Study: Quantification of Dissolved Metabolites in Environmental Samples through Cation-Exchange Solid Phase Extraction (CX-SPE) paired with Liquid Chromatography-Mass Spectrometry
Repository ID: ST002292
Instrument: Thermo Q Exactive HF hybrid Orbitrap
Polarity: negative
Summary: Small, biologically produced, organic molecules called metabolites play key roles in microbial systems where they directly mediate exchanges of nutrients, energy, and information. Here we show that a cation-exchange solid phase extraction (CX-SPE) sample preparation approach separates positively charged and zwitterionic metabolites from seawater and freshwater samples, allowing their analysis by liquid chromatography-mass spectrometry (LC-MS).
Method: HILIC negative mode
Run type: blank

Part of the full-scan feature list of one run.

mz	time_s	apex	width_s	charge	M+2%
370.864	1216	8.3e4	85	-	-
114.935	1216	8.1e4	7	-	-
151.070	1220	5.0e4	72	-	-
294.904	1222	3.3e5	210	-	-
400.869	1222	2.1e5	166	-	-
61.003	1222	6.3e4	23	-	-
116.071	1225	4.1e4	7	-	-
90.970	1226	1.6e5	173	-	-
188.939	1227	3.5e5	371	-	-
213.090	1228	6.6e4	10	-	-
61.036	1228	5.2e4	18	-	-
224.094	1228	5.2e4	10	-	-
215.057	1228	5.0e4	24	-	-
337.907	1228	4.8e4	69	-	-
188.083	1228	4.5e4	63	-	-
175.026	1228	4.4e4	8	-	-
174.042	1228	4.3e4	4	-	-
214.081	1229	1.2e5	26	-	-
204.913	1229	8.3e4	167	-	-
143.071	1229	5.4e4	128	-	-
506.833	1230	6.2e4	14	-	-
139.051	1231	1.7e5	95	-	-
135.067	1231	1.0e5	67	-	-
109.003	1231	6.2e4	12	-	-
178.073	1231	5.5e4	67	-	-
139.062	1231	5.1e4	67	-	-
69.016	1231	4.4e4	14	-	-
192.089	1231	4.3e4	74	-	-
61.027	1232	7.0e4	12	-	-
347.887	1232	6.7e4	14	-	-
119.043	1232	5.0e4	67	-	-
227.105	1232	4.5e4	44	-	-
190.991	1233	4.9e4	15	-	-
118.951	1233	4.5e4	114	-	-
416.843	1236	5.4e4	22	-	-
134.055	1238	4.2e4	35	-	-
213.994	1241	4.3e4	15	-	-
226.054	1242	2.2e5	538	-	-
125.899	1245	5.8e4	72	-	-
268.925	1247	1.4e5	187	-	-
61.017	1249	1.1e5	8	-	-
119.035	1249	6.9e4	33	-	-
184.063	1250	1.6e5	80	-	-
156.056	1250	1.2e5	70	-	-
61.036	1250	4.5e4	12	-	-
149.046	1251	3.7e5	68	1	-
138.067	1251	3.4e5	117	-	-
187.062	1251	2.8e5	152	-	-
185.083	1251	1.4e5	61	-	-
119.061	1251	1.2e5	114	-	-
211.074	1251	8.0e4	99	-	-
192.078	1251	6.9e4	36	-	-
135.039	1251	6.6e4	21	-	-
215.094	1251	5.4e4	41	-	-
186.078	1252	3.5e5	207	-	-
119.024	1252	3.1e5	81	-	-
202.073	1252	2.6e5	82	-	-
201.078	1252	2.1e5	69	-	-
89.013	1252	2.0e5	85	-	-
178.062	1252	1.5e5	116	-	-
193.073	1252	1.5e5	67	-	-
183.067	1252	1.2e5	46	-	-
199.062	1252	1.2e5	33	-	-
115.029	1252	1.1e5	20	-	-
200.094	1252	1.0e5	104	-	-
174.078	1252	1.0e5	65	-	-
203.057	1252	8.8e4	48	-	-
207.089	1252	8.2e4	21	-	-
217.073	1252	8.2e4	14	-	-
213.090	1252	7.8e4	8	-	-
190.062	1252	7.4e4	36	-	-
95.060	1252	6.6e4	82	-	-
240.089	1252	6.0e4	56	-	-
246.100	1252	5.7e4	52	-	-
186.067	1252	5.4e4	41	-	-
153.066	1252	5.3e4	108	-	-
111.055	1253	3.4e5	66	-	-
161.046	1253	3.3e5	67	-	-
177.078	1253	3.2e5	66	-	-
144.056	1253	2.8e5	80	-	-
172.062	1253	2.7e5	66	-	-
133.040	1253	2.6e5	68	-	-
146.072	1253	2.3e5	116	-	-
173.083	1253	2.1e5	116	-	-
108.056	1253	2.0e5	82	-	-
205.073	1253	1.6e5	79	-	-
134.072	1253	1.5e5	108	-	-
117.020	1253	1.5e5	13	-	-
154.062	1253	1.4e5	57	-	-
165.078	1253	1.3e5	83	-	-
161.083	1253	1.3e5	116	-	-
203.094	1253	1.2e5	70	-	-
225.090	1253	1.2e5	47	-	-
243.100	1253	1.1e5	42	-	-
143.036	1253	1.1e5	14	-	-
230.105	1253	9.2e4	53	-	-
176.083	1253	9.1e4	36	-	-
244.084	1253	7.4e4	15	-	-
188.094	1253	6.2e4	62	-	-
170.047	1253	6.1e4	68	-	-
146.046	1253	5.7e4	34	-	-
182.047	1253	5.6e4	14	-	-
126.066	1253	5.2e4	19	-	-
253.085	1253	5.0e4	24	-	-
152.082	1253	4.8e4	21	-	-
256.086	1253	4.8e4	55	-	-
69.016	1253	4.6e4	37	-	-
165.066	1253	4.4e4	22	-	-
103.029	1253	4.3e4	17	-	-
61.996	1254	3.6e5	86	-	-
144.975	1254	1.9e5	241	-	-
148.062	1254	6.4e4	44	-	-
108.032	1254	5.6e4	37	-	-
227.573	1254	4.5e4	25	-	-
286.891	1254	4.2e4	17	-	-
96.987	1255	5.1e4	90	-	-
176.057	1257	7.8e4	115	-	-
132.039	1257	6.5e4	26	-	-
197.083	1257	5.3e4	18	-	-
212.019	1257	4.6e4	54	-	-
113.023	1257	4.5e4	26	-	-
231.089	1257	4.4e4	68	-	-
215.057	1257	4.3e4	33	-	-
259.096	1257	4.2e4	41	-	-
174.042	1257	4.2e4	30	-	-
205.487	1258	3.7e5	22	2	-
242.105	1259	5.9e4	51	-	-
114.935	1261	8.3e4	10	-	-
132.867	1265	2.0e5	4	-	-
115.076	1265	1.8e5	742	-	-
134.864	1265	1.3e5	4	-	-
436.836	1265	7.6e4	34	-	-
194.940	1265	4.8e4	32	-	-
124.059	1266	4.2e4	44	-	-
123.019	1268	1.8e5	68	-	-
98.035	1268	1.7e5	48	-	-
84.019	1268	1.7e5	68	-	-
67.029	1268	1.6e5	54	-	-
94.040	1268	8.0e4	51	-	-
123.038	1268	6.9e4	23	-	-
93.045	1268	6.1e4	47	-	-
96.044	1268	5.4e4	68	-	-
66.017	1268	4.6e4	6	-	-
68.024	1268	4.5e4	4	-	-
173.957	1269	1.2e5	172	-	-
115.039	1269	1.2e5	286	-	-
204.089	1269	1.1e5	80	-	-
129.091	1269	9.1e4	407	-	-
180.078	1269	8.9e4	85	-	-
172.051	1269	8.8e4	52	-	-
229.085	1269	7.7e4	54	-	-
112.051	1269	6.3e4	17	-	-
181.073	1269	6.1e4	27	-	-
190.081	1269	4.8e4	50	-	-
201.089	1269	4.5e4	15	-	-
142.062	1269	4.4e4	46	-	-
121.003	1269	4.4e4	7	-	-
131.061	1269	4.3e4	59	-	-
101.023	1270	1.8e5	321	-	-
84.990	1270	7.9e4	24	-	-
176.065	1270	4.4e4	56	-	-
195.660	1271	8.6e4	26	3	-
293.994	1271	7.1e4	30	-	-
61.027	1271	6.7e4	21	-	-
227.576	1271	5.1e4	24	-	-
256.927	1271	4.5e4	37	-	-
112.985	1272	1.2e5	337	-	-
114.935	1272	8.9e4	19	-	-
255.101	1272	7.3e4	66	-	-
152.082	1272	4.8e4	27	-	-
188.058	1275	1.5e5	67	-	-
158.035	1275	1.0e5	67	-	-
241.085	1275	7.2e4	56	-	-
199.074	1275	7.0e4	16	-	-
122.071	1275	6.5e4	103	-	-
234.100	1275	5.8e4	45	-	-
258.100	1275	5.3e4	16	-	-
230.069	1275	5.1e4	80	-	-
116.934	1275	5.1e4	25	-	-
156.943	1275	4.6e4	29	-	-
227.058	1275	4.6e4	37	-	-
188.066	1275	4.4e4	43	-	-
217.084	1275	4.2e4	63	-	-
158.072	1276	8.4e4	66	-	-
164.065	1276	7.3e4	54	-	-
61.003	1276	5.1e4	12	-	-
377.984	1276	4.3e4	9	-	-
61.115	1277	1.9e5	25	-	-
123.901	1277	1.4e5	108	-	-
111.937	1277	4.4e4	15	-	-
61.010	1277	4.1e4	18	-	-
214.081	1278	1.5e5	48	-	-
92.050	1278	1.3e5	617	-	-
350.871	1278	6.6e4	25	-	-
190.073	1279	2.0e5	152	-	-
135.056	1279	2.0e5	117	-	-
88.039	1279	4.5e4	41	-	-
269.116	1279	4.3e4	18	-	-
227.573	1279	4.2e4	17	-	-
190.955	1280	5.1e4	79	-	-
